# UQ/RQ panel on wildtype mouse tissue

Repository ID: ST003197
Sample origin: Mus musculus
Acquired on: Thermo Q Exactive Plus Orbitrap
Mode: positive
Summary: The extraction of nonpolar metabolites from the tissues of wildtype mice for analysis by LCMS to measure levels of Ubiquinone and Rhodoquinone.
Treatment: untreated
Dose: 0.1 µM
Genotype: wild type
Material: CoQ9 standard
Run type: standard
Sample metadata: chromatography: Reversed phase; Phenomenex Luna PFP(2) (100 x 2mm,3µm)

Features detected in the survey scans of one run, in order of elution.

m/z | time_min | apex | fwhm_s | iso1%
977.7 | 5.53 | 1.1e4 | 14 | -
651.6 | 5.53 | 1.1e4 | 13 | 54
792.6 | 5.54 | 2.4e4 | 43 | -
611.6 | 5.54 | 1.2e4 | 2 | -
772.6 | 5.54 | 8.9e3 | 15 | -
857.6 | 5.55 | 1.6e4 | 6 | -
773.6 | 5.55 | 1.4e4 | 10 | -
714.7 | 5.55 | 1.2e4 | 4 | -
972.8 | 5.55 | 1.2e4 | 12 | -
750.8 | 5.55 | 9.8e3 | 13 | -
648.7 | 5.55 | 9.5e3 | 12 | -
862.8 | 5.56 | 9.1e3 | 6 | -
682.8 | 5.58 | 1.2e4 | 6 | -
764.6 | 5.58 | 1.1e4 | 22 | -
698.8 | 5.59 | 1.2e4 | 12 | -
900.8 | 5.59 | 9.1e3 | 4 | -
812.6 | 5.61 | 1.8e4 | 5 | -
716.7 | 5.61 | 1.2e4 | 9 | -
817.6 | 5.61 | 1.1e4 | 8 | -
846.6 | 5.61 | 9.0e3 | 25 | -
956.7 | 5.61 | 8.5e3 | 6 | -
610.6 | 5.62 | 3.5e4 | 23 | 40
795.6 | 5.62 | 1.9e4 | 4 | 44
696.7 | 5.62 | 1.2e4 | 15 | -
758.6 | 5.62 | 1.1e4 | 34 | -
818.6 | 5.62 | 9.8e3 | 10 | -
628.5 | 5.63 | 2.6e4 | 9 | -
630.8 | 5.64 | 2.1e4 | 10 | -
629.5 | 5.64 | 2.1e4 | 9 | -
857.6 | 5.64 | 1.8e4 | 2 | -
688.5 | 5.64 | 1.8e4 | 9 | -
774.6 | 5.64 | 1.7e4 | 57 | -
730.6 | 5.64 | 1.3e4 | 19 | -
753.5 | 5.64 | 1.2e4 | 6 | -
798.7 | 5.64 | 1.2e4 | 34 | -
666.8 | 5.64 | 8.4e3 | 17 | -
676.5 | 5.64 | 8.2e3 | 76 | -
657.5 | 5.66 | 1.6e4 | 4 | -
864.6 | 5.66 | 1.3e4 | 11 | -
757.5 | 5.66 | 1.2e4 | 9 | -
613.6 | 5.67 | 3.3e4 | 10 | -
714.7 | 5.67 | 1.2e4 | 5 | -
847.6 | 5.67 | 1.1e4 | 15 | -
890.8 | 5.67 | 1.0e4 | 7 | -
662.7 | 5.67 | 9.8e3 | 11 | -
880.8 | 5.67 | 8.5e3 | 7 | -
962.7 | 5.67 | 8.5e3 | 10 | -
688.5 | 5.68 | 1.7e4 | 5 | -
656.5 | 5.68 | 1.1e4 | 6 | -
600.6 | 5.69 | 2.2e4 | 14 | -
632.7 | 5.69 | 2.1e4 | 2 | -
698.8 | 5.69 | 1.3e4 | 3 | -
661.5 | 5.69 | 1.3e4 | 14 | -
682.8 | 5.69 | 1.2e4 | 9 | -
705.5 | 5.69 | 9.6e3 | 15 | -
857.7 | 5.70 | 1.7e4 | 6 | -
782.7 | 5.70 | 1.2e4 | 21 | -
704.5 | 5.70 | 1.0e4 | 34 | -
618.6 | 5.70 | 8.2e3 | 6 | -
773.6 | 5.71 | 1.4e4 | 4 | -
639.6 | 5.71 | 8.6e3 | 12 | -
668.6 | 5.72 | 1.6e4 | 12 | -
652.5 | 5.72 | 8.1e3 | 28 | -
659.5 | 5.73 | 1.3e4 | 5 | -
665.6 | 5.74 | 1.6e4 | 8 | -
662.7 | 5.74 | 1.2e4 | 9 | -
697.6 | 5.75 | 1.2e4 | 2 | -
780.6 | 5.75 | 1.0e4 | 46 | -
771.6 | 5.75 | 9.6e3 | 14 | -
730.6 | 5.76 | 1.4e4 | 36 | 55
753.5 | 5.76 | 1.1e4 | 6 | 75
613.6 | 5.77 | 2.4e4 | 7 | -
840.7 | 5.78 | 1.3e4 | 28 | -
697.6 | 5.78 | 1.3e4 | 2 | -
843.7 | 5.78 | 1.2e4 | 6 | -
969.7 | 5.78 | 1.0e4 | 14 | -
976.8 | 5.78 | 8.9e3 | 14 | -
666.8 | 5.78 | 8.3e3 | 13 | -
629.5 | 5.79 | 2.2e4 | 10 | -
714.7 | 5.79 | 1.3e4 | 21 | -
879.8 | 5.79 | 1.3e4 | 12 | -
770.6 | 5.79 | 8.9e3 | 9 | -
692.7 | 5.79 | 8.5e3 | 3 | -
857.7 | 5.81 | 1.6e4 | 8 | -
618.6 | 5.81 | 1.0e4 | 6 | -
890.8 | 5.81 | 9.1e3 | 4 | -
620.5 | 5.82 | 4.0e4 | 4 | -
632.6 | 5.82 | 2.9e4 | 36 | 37
628.5 | 5.82 | 2.7e4 | 12 | -
657.5 | 5.82 | 2.2e4 | 14 | -
773.6 | 5.82 | 1.5e4 | 11 | -
698.8 | 5.82 | 1.3e4 | 12 | -
670.4 | 5.82 | 1.3e4 | 58 | -
682.8 | 5.82 | 1.1e4 | 6 | -
952.7 | 5.82 | 1.1e4 | 13 | -
877.7 | 5.84 | 1.2e4 | 12 | -
696.6 | 5.85 | 1.2e4 | 8 | -
758.6 | 5.85 | 1.1e4 | 10 | -
697.6 | 5.85 | 9.3e3 | 11 | -
757.5 | 5.85 | 8.7e3 | 22 | -
834.7 | 5.85 | 8.4e3 | 7 | -
661.5 | 5.86 | 1.3e4 | 18 | -
610.6 | 5.87 | 3.1e4 | 10 | -
621.6 | 5.87 | 1.5e4 | 5 | 60
613.6 | 5.88 | 2.4e4 | 6 | -
632.7 | 5.88 | 2.1e4 | 2 | 47
646.8 | 5.88 | 1.6e4 | 17 | -
656.5 | 5.88 | 1.2e4 | 12 | -
684.4 | 5.89 | 1.0e4 | 133 | -
621.6 | 5.90 | 1.5e4 | 3 | 59
791.6 | 5.90 | 8.4e3 | 7 | -
643.6 | 5.91 | 1.1e4 | 8 | -
771.6 | 5.92 | 1.8e4 | 4 | -
815.6 | 5.92 | 1.3e4 | 10 | -
879.7 | 5.92 | 1.1e4 | 6 | -
772.6 | 5.94 | 1.8e4 | 13 | 60
696.6 | 5.94 | 1.0e4 | 2 | -
844.7 | 5.94 | 9.2e3 | 33 | -
888.8 | 5.95 | 1.3e4 | 6 | -
714.5 | 5.95 | 1.1e4 | 15 | -
656.5 | 5.96 | 9.7e3 | 5 | -
622.6 | 5.97 | 8.2e3 | 4 | -
641.6 | 5.99 | 2.3e4 | 3 | -
696.6 | 5.99 | 1.2e4 | 2 | 64
685.5 | 5.99 | 8.7e3 | 14 | -
752.5 | 6.00 | 1.5e4 | 3 | -
626.6 | 6.00 | 1.1e4 | 3 | -
715.6 | 6.00 | 8.9e3 | 15 | -
659.5 | 6.01 | 1.6e4 | 20 | -
638.7 | 6.01 | 1.3e4 | 15 | -
782.7 | 6.01 | 1.2e4 | 15 | -
687.4 | 6.02 | 3.4e4 | 15 | 49
899.7 | 6.02 | 2.6e4 | 20 | -
630.8 | 6.02 | 2.4e4 | 55 | 58
773.6 | 6.02 | 1.6e4 | 4 | -
698.8 | 6.02 | 1.4e4 | 22 | -
696.6 | 6.02 | 1.3e4 | 6 | 58
769.6 | 6.02 | 1.3e4 | 26 | -
751.5 | 6.02 | 1.3e4 | 6 | -
853.6 | 6.02 | 1.3e4 | 12 | 81
843.7 | 6.02 | 1.2e4 | 26 | -
877.7 | 6.02 | 1.1e4 | 23 | -
629.5 | 6.03 | 2.0e4 | 22 | -
757.6 | 6.03 | 1.3e4 | 16 | -
656.5 | 6.03 | 1.1e4 | 6 | -
608.6 | 6.03 | 1.1e4 | 13 | 55
643.5 | 6.03 | 8.9e3 | 27 | -
668.6 | 6.04 | 2.9e4 | 6 | -
752.5 | 6.04 | 1.5e4 | 3 | -
643.6 | 6.04 | 1.2e4 | 6 | -
618.6 | 6.04 | 1.1e4 | 4 | -
834.7 | 6.04 | 9.9e3 | 13 | -
803.6 | 6.04 | 9.8e3 | 15 | -
852.7 | 6.04 | 9.8e3 | 7 | -
628.5 | 6.05 | 2.5e4 | 18 | -
714.7 | 6.05 | 1.4e4 | 34 | -
900.7 | 6.05 | 1.0e4 | 31 | -
610.6 | 6.06 | 3.3e4 | 4 | -
790.6 | 6.07 | 9.6e3 | 22 | -
668.6 | 6.08 | 4.2e4 | 2 | -
684.6 | 6.08 | 9.0e3 | 20 | -
845.6 | 6.08 | 8.2e3 | 9 | -
636.6 | 6.09 | 2.3e4 | 4 | -
612.5 | 6.09 | 2.3e4 | 4 | -
962.7 | 6.09 | 9.5e3 | 24 | -
654.6 | 6.10 | 1.7e4 | 6 | -
601.5 | 6.10 | 1.5e4 | 33 | -
862.7 | 6.11 | 8.3e3 | 23 | -
626.6 | 6.12 | 1.8e4 | 23 | -
705.5 | 6.12 | 1.4e4 | 28 | -
692.6 | 6.12 | 1.1e4 | 23 | -
618.6 | 6.12 | 1.0e4 | 7 | -
959.7 | 6.13 | 1.2e4 | 56 | -
874.8 | 6.13 | 1.2e4 | 19 | -
969.7 | 6.13 | 1.2e4 | 15 | -
689.5 | 6.13 | 1.1e4 | 20 | -
982.3 | 6.13 | 9.6e3 | 17 | -
642.6 | 6.14 | 1.6e4 | 29 | -
694.6 | 6.14 | 1.1e4 | 4 | -
697.6 | 6.14 | 8.5e3 | 7 | -
873.7 | 6.15 | 9.5e3 | 38 | -
667.6 | 6.16 | 1.5e4 | 7 | -
636.6 | 6.17 | 3.3e4 | 7 | -
696.6 | 6.17 | 1.7e4 | 6 | -
659.5 | 6.17 | 1.3e4 | 7 | -
638.6 | 6.19 | 1.4e4 | 3 | -
719.5 | 6.20 | 1.3e4 | 19 | -
757.6 | 6.20 | 9.6e3 | 14 | -
957.7 | 6.20 | 9.3e3 | 30 | -
654.6 | 6.21 | 2.4e4 | 7 | -
688.5 | 6.21 | 1.5e4 | 6 | -
750.5 | 6.21 | 1.5e4 | 9 | -
767.5 | 6.21 | 1.4e4 | 38 | -
798.6 | 6.21 | 8.4e3 | 15 | -
694.6 | 6.22 | 1.9e4 | 5 | 62
646.8 | 6.22 | 1.4e4 | 2 | -
782.6 | 6.22 | 9.8e3 | 12 | -
687.4 | 6.23 | 3.1e4 | 21 | 69
628.5 | 6.23 | 2.3e4 | 6 | -
670.6 | 6.23 | 2.0e4 | 7 | 28
696.6 | 6.23 | 1.7e4 | 2 | -
610.2 | 6.23 | 1.6e4 | 49 | -
624.6 | 6.23 | 1.5e4 | 8 | -
639.6 | 6.23 | 1.4e4 | 3 | -
764.6 | 6.23 | 9.2e3 | 27 | -
648.8 | 6.23 | 8.7e3 | 14 | -
662.7 | 6.24 | 1.2e4 | 11 | -
618.6 | 6.24 | 1.1e4 | 4 | 56
765.5 | 6.24 | 1.1e4 | 10 | -
849.6 | 6.24 | 8.7e3 | 14 | -
818.6 | 6.24 | 8.2e3 | 9 | -
631.5 | 6.25 | 1.7e4 | 78 | -
633.6 | 6.25 | 1.1e4 | 18 | -
834.7 | 6.25 | 1.0e4 | 6 | -
646.8 | 6.26 | 1.6e4 | 7 | -
687.5 | 6.27 | 2.8e4 | 2 | -
694.6 | 6.27 | 2.7e4 | 3 | -
654.6 | 6.27 | 2.6e4 | 6 | -
826.6 | 6.27 | 9.8e3 | 14 | -
798.7 | 6.27 | 9.6e3 | 7 | -
608.6 | 6.29 | 1.2e4 | 30 | -
633.6 | 6.29 | 1.1e4 | 3 | -
879.8 | 6.29 | 1.0e4 | 10 | -
661.5 | 6.29 | 1.0e4 | 10 | -
609.6 | 6.29 | 1.0e4 | 4 | -
845.6 | 6.29 | 9.2e3 | 8 | -
724.5 | 6.29 | 9.0e3 | 6 | -
637.6 | 6.30 | 1.5e4 | 20 | -
697.6 | 6.30 | 1.3e4 | 6 | -
771.6 | 6.31 | 1.2e4 | 16 | -
695.6 | 6.31 | 1.1e4 | 3 | -
700.6 | 6.31 | 9.3e3 | 5 | -
862.6 | 6.31 | 8.8e3 | 14 | -
773.6 | 6.32 | 1.5e4 | 15 | -
655.6 | 6.32 | 1.5e4 | 34 | -
656.5 | 6.32 | 1.2e4 | 6 | -
696.6 | 6.33 | 4.3e4 | 3 | -
657.5 | 6.33 | 1.8e4 | 13 | -
831.6 | 6.33 | 1.0e4 | 15 | -
828.6 | 6.33 | 9.2e3 | 43 | -
694.6 | 6.34 | 2.5e4 | 6 | -
618.6 | 6.34 | 1.8e4 | 9 | 44
624.6 | 6.35 | 2.1e4 | 7 | -
750.5 | 6.35 | 1.7e4 | 18 | -
633.6 | 6.35 | 1.0e4 | 4 | -
834.7 | 6.35 | 8.3e3 | 10 | -
648.7 | 6.35 | 8.2e3 | 10 | -
628.5 | 6.36 | 2.4e4 | 27 | -
857.7 | 6.36 | 2.3e4 | 33 | -
659.5 | 6.36 | 1.6e4 | 9 | -
683.6 | 6.36 | 1.4e4 | 14 | -
961.7 | 6.36 | 1.3e4 | 52 | -
877.7 | 6.36 | 1.2e4 | 10 | -
874.8 | 6.36 | 1.2e4 | 17 | -
782.7 | 6.36 | 1.1e4 | 12 | -
971.7 | 6.36 | 1.1e4 | 28 | -
956.7 | 6.36 | 8.2e3 | 9 | -
631.6 | 6.38 | 1.0e4 | 15 | -
632.5 | 6.40 | 1.1e4 | 59 | -
798.6 | 6.40 | 1.0e4 | 12 | -
624.6 | 6.42 | 1.8e4 | 4 | -
659.5 | 6.42 | 1.5e4 | 14 | -
904.7 | 6.43 | 1.6e4 | 14 | -
843.7 | 6.43 | 1.5e4 | 12 | -
662.7 | 6.43 | 1.4e4 | 7 | -
970.7 | 6.43 | 1.0e4 | 30 | -
656.5 | 6.43 | 9.7e3 | 4 | -
609.6 | 6.43 | 9.6e3 | 7 | -
873.8 | 6.43 | 9.4e3 | 4 | -
900.8 | 6.43 | 8.5e3 | 8 | -
670.6 | 6.44 | 2.5e4 | 10 | -
773.6 | 6.44 | 1.7e4 | 23 | -
877.7 | 6.44 | 1.0e4 | 7 | -
636.6 | 6.46 | 3.0e4 | 7 | 37
661.5 | 6.46 | 1.2e4 | 14 | -
731.5 | 6.46 | 1.2e4 | 12 | -
829.6 | 6.46 | 1.1e4 | 25 | -
654.6 | 6.47 | 2.6e4 | 14 | -
671.5 | 6.47 | 2.0e4 | 74 | -
695.6 | 6.47 | 1.4e4 | 8 | -
784.6 | 6.47 | 9.7e3 | 56 | -
852.7 | 6.47 | 9.6e3 | 30 | -
662.6 | 6.47 | 9.0e3 | 35 | -
743.5 | 6.47 | 8.9e3 | 17 | -
652.6 | 6.48 | 1.4e4 | 9 | -
617.5 | 6.48 | 1.2e4 | 7 | -
615.5 | 6.49 | 3.1e4 | 2 | -
656.5 | 6.49 | 1.1e4 | 7 | -
661.5 | 6.50 | 1.1e4 | 7 | -
641.6 | 6.51 | 4.0e4 | 3 | -
730.6 | 6.51 | 1.6e4 | 10 | 46
815.6 | 6.51 | 1.4e4 | 13 | -
798.7 | 6.51 | 1.2e4 | 16 | -
877.7 | 6.51 | 1.2e4 | 9 | 74
853.7 | 6.51 | 1.2e4 | 30 | -
779.6 | 6.51 | 9.4e3 | 39 | -
757.5 | 6.52 | 9.5e3 | 22 | -
646.8 | 6.53 | 1.4e4 | 2 | -
641.6 | 6.54 | 4.0e4 | 5 | -
688.5 | 6.54 | 1.8e4 | 79 | -
662.7 | 6.54 | 1.0e4 | 3 | -
873.7 | 6.54 | 9.0e3 | 7 | -
654.6 | 6.56 | 2.6e4 | 8 | -
629.5 | 6.58 | 1.6e4 | 4 | -
619.6 | 6.58 | 9.8e3 | 6 | -
667.6 | 6.59 | 3.2e4 | 5 | -
624.6 | 6.59 | 2.6e4 | 9 | 45
757.6 | 6.59 | 1.3e4 | 14 | -
846.6 | 6.59 | 8.5e3 | 37 | -
771.6 | 6.60 | 9.7e3 | 13 | -
834.7 | 6.60 | 8.9e3 | 12 | -
694.6 | 6.61 | 2.9e4 | 13 | 44
636.6 | 6.61 | 2.7e4 | 4 | 44
658.5 | 6.61 | 2.0e4 | 107 | -
629.5 | 6.61 | 1.6e4 | 3 | -
618.6 | 6.61 | 1.6e4 | 13 | -
656.5 | 6.61 | 8.2e3 | 12 | -
752.5 | 6.62 | 2.1e4 | 34 | -
687.5 | 6.64 | 8.6e3 | 4 | -
652.6 | 6.65 | 1.7e4 | 9 | -
847.6 | 6.65 | 9.1e3 | 10 | -
624.6 | 6.66 | 2.4e4 | 5 | -
714.7 | 6.66 | 1.8e4 | 15 | -
659.5 | 6.66 | 1.5e4 | 25 | -
817.6 | 6.66 | 8.9e3 | 12 | -
975.8 | 6.66 | 8.7e3 | 6 | -
662.7 | 6.67 | 1.4e4 | 8 | -
877.7 | 6.67 | 1.3e4 | 4 | -
682.6 | 6.68 | 4.0e4 | 22 | 49
687.4 | 6.68 | 3.1e4 | 89 | -
618.6 | 6.68 | 2.2e4 | 8 | -
614.8 | 6.68 | 2.1e4 | 34 | -
943.7 | 6.68 | 2.0e4 | 33 | -
657.5 | 6.68 | 1.7e4 | 7 | -
888.8 | 6.68 | 1.7e4 | 16 | -
682.8 | 6.68 | 1.4e4 | 33 | -
957.7 | 6.68 | 1.3e4 | 5 | -
832.6 | 6.68 | 1.1e4 | 30 | -
643.4 | 6.68 | 1.0e4 | 19 | -
968.7 | 6.68 | 9.5e3 | 5 | -
831.6 | 6.68 | 9.4e3 | 20 | -
873.7 | 6.68 | 9.0e3 | 15 | -
648.7 | 6.68 | 8.2e3 | 6 | -
629.5 | 6.69 | 1.9e4 | 41 | -
771.6 | 6.69 | 1.2e4 | 7 | -
613.5 | 6.70 | 2.1e4 | 4 | -
790.6 | 6.70 | 1.1e4 | 20 | -
619.6 | 6.72 | 9.0e3 | 6 | -
681.5 | 6.73 | 4.0e4 | 12 | -
605.4 | 6.73 | 2.1e4 | 44 | -
628.5 | 6.74 | 2.3e4 | 13 | -
661.5 | 6.75 | 1.4e4 | 14 | -
689.5 | 6.77 | 1.0e4 | 11 | -
613.6 | 6.78 | 3.0e4 | 12 | -
857.7 | 6.78 | 2.3e4 | 5 | -
943.7 | 6.78 | 2.2e4 | 8 | -
657.5 | 6.78 | 2.0e4 | 12 | -
646.8 | 6.78 | 1.9e4 | 20 | -
645.5 | 6.78 | 1.8e4 | 17 | -
829.6 | 6.78 | 1.3e4 | 9 | -
662.7 | 6.78 | 1.2e4 | 3 | -
717.5 | 6.78 | 1.1e4 | 15 | 42
975.8 | 6.78 | 1.1e4 | 37 | -
814.7 | 6.78 | 9.4e3 | 5 | -
692.5 | 6.78 | 9.3e3 | 26 | -
964.7 | 6.78 | 8.8e3 | 12 | -
716.7 | 6.78 | 8.6e3 | 11 | -
743.5 | 6.78 | 8.4e3 | 9 | -
652.6 | 6.80 | 2.4e4 | 11 | 40
750.7 | 6.80 | 1.6e4 | 6 | -
957.7 | 6.80 | 1.2e4 | 20 | -
764.6 | 6.80 | 8.5e3 | 5 | -
798.7 | 6.81 | 1.1e4 | 11 | -
877.7 | 6.81 | 1.1e4 | 9 | -
771.6 | 6.81 | 1.0e4 | 4 | -
641.6 | 6.83 | 1.0e4 | 6 | -
612.2 | 6.83 | 8.2e3 | 9 | -
750.5 | 6.85 | 1.9e4 | 12 | -
610.6 | 6.86 | 2.2e4 | 6 | -
773.6 | 6.88 | 1.6e4 | 17 | -
900.7 | 6.88 | 1.3e4 | 18 | -
771.6 | 6.88 | 1.1e4 | 10 | -
643.5 | 6.88 | 8.7e3 | 30 | -
618.6 | 6.89 | 1.1e4 | 3 | -
700.5 | 6.89 | 9.5e3 | 13 | -
641.6 | 6.89 | 9.2e3 | 10 | -
714.7 | 6.90 | 1.4e4 | 17 | -
662.7 | 6.90 | 1.1e4 | 2 | -
973.7 | 6.90 | 8.2e3 | 4 | -
710.7 | 6.91 | 9.7e3 | 23 | -
874.8 | 6.91 | 8.2e3 | 6 | -
826.6 | 6.91 | 8.1e3 | 9 | -
657.5 | 6.93 | 1.4e4 | 2 | -
626.6 | 6.93 | 1.1e4 | 6 | -
697.7 | 6.96 | 1.9e4 | 6 | 65
877.7 | 6.96 | 1.1e4 | 10 | -
661.5 | 6.96 | 1.1e4 | 10 | -
833.6 | 6.96 | 1.0e4 | 10 | -
703.4 | 6.97 | 4.3e4 | 15 | -
610.6 | 6.97 | 2.6e4 | 10 | -
